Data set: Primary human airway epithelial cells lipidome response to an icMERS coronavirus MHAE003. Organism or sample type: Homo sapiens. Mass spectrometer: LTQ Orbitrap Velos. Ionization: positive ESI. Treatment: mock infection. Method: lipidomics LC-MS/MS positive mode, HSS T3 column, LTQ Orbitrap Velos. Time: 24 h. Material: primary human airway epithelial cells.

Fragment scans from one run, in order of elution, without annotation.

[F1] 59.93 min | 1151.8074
448.402 ... 34
521.689 ... 34
538.802 ... 35
539.657 ... 28
547.556 ... 63
565.420 ... 62
591.842 ... 39
629.849 ... 40
646.025 ... 31
664.876 ... 48
665.957 ... 97
827.132 ... 39
885.922 ... 36
990.311 ... 88
1034.197 ... 35
1089.098 ... 34
1092.110 ... 43
1134.308 ... 100

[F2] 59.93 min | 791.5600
124.999 ... 2
184.073 ... 100
185.077 ... 32
186.077 ... 23
187.081 ... 3
264.268 ... 3
265.271 ... 1

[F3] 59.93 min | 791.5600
184.123 ... 100
185.051 ... 29
186.121 ... 32
187.227 ... 4
505.511 ... 2
507.550 ... 1
526.693 ... 2
527.618 ... 3
605.892 ... 1
606.766 ... 16
610.895 ... 7
611.826 ... 22
613.840 ... 3
628.642 ... 2
629.793 ... 8
693.766 ... 5
773.572 ... 3
774.374 ... 2

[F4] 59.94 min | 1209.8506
258.292 ... 20
583.576 ... 12
597.613 ... 10
630.911 ... 15
740.679 ... 15
840.923 ... 55
962.021 ... 19
1010.137 ... 21
1048.097 ... 21
1090.850 ... 12
1099.899 ... 27
1146.945 ... 32
1149.488 ... 14
1163.355 ... 20
1165.064 ... 16
1191.273 ... 22
1192.124 ... 100
1200.641 ... 27

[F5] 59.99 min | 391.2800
109.100 ... 17
113.109 ... 27
121.135 ... 14
123.154 ... 10
131.081 ... 9
133.115 ... 10
135.115 ... 17
145.180 ... 12
149.058 ... 98
163.172 ... 10
167.067 ... 24
173.179 ... 11
177.187 ... 11
261.116 ... 28
279.192 ... 100
299.365 ... 25
317.375 ... 45
373.423 ... 41

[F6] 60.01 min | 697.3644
165.168 ... 1
323.394 ... 100
340.117 ... 25
677.957 ... 2
679.058 ... 6
680.394 ... 83
681.157 ... 2

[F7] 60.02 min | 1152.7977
284.357 ... 23
528.476 ... 25
552.706 ... 19
578.447 ... 12
593.599 ... 29
605.822 ... 36
635.590 ... 13
649.826 ... 25
666.928 ... 10
669.987 ... 17
678.828 ... 29
812.889 ... 16
813.766 ... 12
816.055 ... 13
981.024 ... 26
992.000 ... 10
994.194 ... 28
1136.238 ... 100

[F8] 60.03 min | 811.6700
184.115 ... 100
184.947 ... 5
627.753 ... 2
628.792 ... 14
670.811 ... 13
751.824 ... 9
752.785 ... 81
768.888 ... 1
793.892 ... 27

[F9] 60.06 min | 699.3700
322.689 ... 2
326.176 ... 2
340.239 ... 16
341.199 ... 9
342.136 ... 15
396.441 ... 2
670.768 ... 1
680.456 ... 11
681.693 ... 40
682.627 ... 100
683.710 ... 1

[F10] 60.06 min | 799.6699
184.092 ... 100
185.038 ... 4
657.882 ... 2
658.792 ... 23
781.856 ... 21

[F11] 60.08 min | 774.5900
184.107 ... 30
185.049 ... 6
186.194 ... 1
605.844 ... 1
631.788 ... 10
632.869 ... 21
633.773 ... 100
634.503 ... 4
731.864 ... 1
755.941 ... 1
756.945 ... 4

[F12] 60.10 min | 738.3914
164.008 ... 6
184.073 ... 3
197.043 ... 2
266.284 ... 100
267.288 ... 80
268.292 ... 9
290.364 ... 2
292.300 ... 3
293.295 ... 3
311.283 ... 2
371.878 ... 2
377.724 ... 2
391.319 ... 6
397.169 ... 3
457.338 ... 2
477.826 ... 2
676.756 ... 2
695.495 ... 6

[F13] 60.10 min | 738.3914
268.260 ... 19
268.945 ... 6
400.466 ... 7
421.518 ... 6
558.874 ... 4
583.908 ... 6
607.783 ... 5
615.762 ... 6
640.806 ... 5
663.722 ... 15
680.971 ... 5
682.802 ... 6
694.792 ... 24
695.802 ... 100
696.727 ... 4
703.902 ... 7
719.892 ... 10
720.961 ... 10

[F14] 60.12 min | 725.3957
363.416 ... 29
364.378 ... 100
365.137 ... 6
390.380 ... 29
392.471 ... 7
601.790 ... 2
608.851 ... 7
609.892 ... 4
627.799 ... 5
628.778 ... 3
668.858 ... 2
669.876 ... 7
670.710 ... 3
682.763 ... 7
683.754 ... 3
707.812 ... 6
708.767 ... 27
709.718 ... 2

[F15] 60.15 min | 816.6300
184.135 ... 100
185.106 ... 23
186.107 ... 10
525.643 ... 2
526.681 ... 1
631.841 ... 16
798.876 ... 1

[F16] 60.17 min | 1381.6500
216.925 ... 39
241.894 ... 36
290.120 ... 36
321.742 ... 45
346.773 ... 36
672.214 ... 39
840.122 ... 38
844.506 ... 48
859.454 ... 46
1015.758 ... 81
1034.511 ... 65
1105.961 ... 41
1192.590 ... 50
1233.482 ... 71
1249.148 ... 40
1250.886 ... 37
1263.012 ... 61
1298.420 ... 100

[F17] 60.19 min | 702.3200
340.185 ... 2
364.431 ... 100
365.053 ... 8
390.466 ... 8
684.089 ... 3
684.775 ... 20
685.736 ... 2

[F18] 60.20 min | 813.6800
184.228 ... 100
185.091 ... 7
186.168 ... 2
227.963 ... 3
335.376 ... 2
340.199 ... 4
456.354 ... 1
514.581 ... 8
590.876 ... 1
614.696 ... 2
628.901 ... 8
630.189 ... 1
700.975 ... 2
726.963 ... 9
754.818 ... 6
755.844 ... 16
761.889 ... 2
795.893 ... 16

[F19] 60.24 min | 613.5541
315.374 ... 10
357.273 ... 5
358.282 ... 6
445.509 ... 7
468.671 ... 8
469.741 ... 6
482.690 ... 12
496.740 ... 6
497.715 ... 6
501.535 ... 7
510.761 ... 9
511.797 ... 8
524.745 ... 5
539.818 ... 8
557.614 ... 50
577.693 ... 15
594.833 ... 44
595.831 ... 100

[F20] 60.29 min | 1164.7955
404.833 ... 11
474.750 ... 12
484.593 ... 24
552.776 ... 31
579.773 ... 43
632.176 ... 15
658.929 ... 20
660.945 ... 37
679.149 ... 72
785.115 ... 36
790.731 ... 43
804.931 ... 48
917.019 ... 31
1003.346 ... 79
1030.074 ... 14
1129.260 ... 18
1146.439 ... 20
1147.128 ... 100

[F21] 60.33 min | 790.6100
184.169 ... 32
185.101 ... 12
186.143 ... 4
605.128 ... 3
605.773 ... 100
606.760 ... 3
649.898 ... 4

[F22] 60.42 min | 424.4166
95.086 ... 2
97.102 ... 3
100.076 ... 48
101.079 ... 2
102.092 ... 19
103.095 ... 1
109.101 ... 2
111.117 ... 2
123.117 ... 1
128.107 ... 2
300.291 ... 1
340.358 ... 1
342.328 ... 1
366.373 ... 1
406.406 ... 1
424.421 ... 100

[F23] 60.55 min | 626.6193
299.370 ... 6
414.826 ... 3
424.691 ... 4
426.511 ... 4
454.677 ... 8
472.702 ... 3
482.731 ... 3
552.781 ... 3
563.749 ... 3
566.083 ... 4
568.794 ... 25
569.629 ... 3
570.689 ... 27
581.950 ... 5
591.828 ... 4
607.829 ... 5
608.850 ... 100
609.731 ... 6

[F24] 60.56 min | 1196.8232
408.886 ... 18
532.180 ... 19
594.852 ... 12
597.576 ... 12
612.471 ... 13
634.802 ... 20
693.110 ... 24
710.938 ... 100
759.448 ... 32
837.295 ... 17
851.101 ... 16
873.047 ... 45
954.975 ... 18
1017.219 ... 12
1035.133 ... 49
1121.331 ... 15
1165.191 ... 26
1179.357 ... 93

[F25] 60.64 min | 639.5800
285.307 ... 6
527.674 ... 5
541.731 ... 3
565.750 ... 9
579.787 ... 3
581.811 ... 4
583.655 ... 33
591.968 ... 6
597.836 ... 4
603.880 ... 8
604.802 ... 9
620.912 ... 32
621.815 ... 100
622.744 ... 14

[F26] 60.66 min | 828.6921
100.089 ... 3
184.073 ... 80
185.076 ... 7
216.222 ... 2
276.055 ... 2
282.282 ... 3
286.112 ... 2
309.279 ... 100
315.864 ... 2
354.206 ... 3
379.860 ... 2
391.315 ... 3
411.339 ... 2
462.780 ... 2
551.557 ... 3
594.497 ... 3
648.628 ... 12
718.409 ... 2

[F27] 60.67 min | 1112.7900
369.434 ... 26
502.584 ... 27
513.078 ... 46
553.506 ... 27
606.029 ... 43
624.930 ... 38
625.951 ... 100
700.717 ... 30
748.937 ... 78
788.034 ... 65
827.122 ... 38
899.034 ... 35
902.456 ... 28
907.100 ... 46
950.961 ... 60
982.271 ... 29
1075.328 ... 26
1095.343 ... 80

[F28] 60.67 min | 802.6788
184.130 ... 28
185.013 ... 2
493.484 ... 3
511.547 ... 3
536.590 ... 1
617.877 ... 4
622.941 ... 2
639.717 ... 2
640.828 ... 64
641.733 ... 1
660.830 ... 2
661.812 ... 16
679.875 ... 7
759.768 ... 100
760.949 ... 2
784.992 ... 5

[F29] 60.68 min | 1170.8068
425.942 ... 13
583.451 ... 18
610.807 ... 19
624.959 ... 19
666.045 ... 16
666.889 ... 13
683.959 ... 20
684.990 ... 69
846.188 ... 30
847.083 ... 41
875.151 ... 26
990.906 ... 13
1007.531 ... 19
1008.149 ... 26
1009.162 ... 38
1113.379 ... 44
1139.494 ... 16
1153.198 ... 100

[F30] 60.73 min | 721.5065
184.085 ... 100
185.094 ... 23
186.071 ... 4
371.188 ... 18
537.783 ... 5
580.805 ... 6
581.714 ... 7
621.602 ... 33
659.939 ... 5
663.667 ... 29
664.718 ... 7
675.967 ... 5
676.974 ... 22
677.702 ... 85
687.139 ... 4
704.001 ... 8
704.899 ... 21
705.647 ... 17
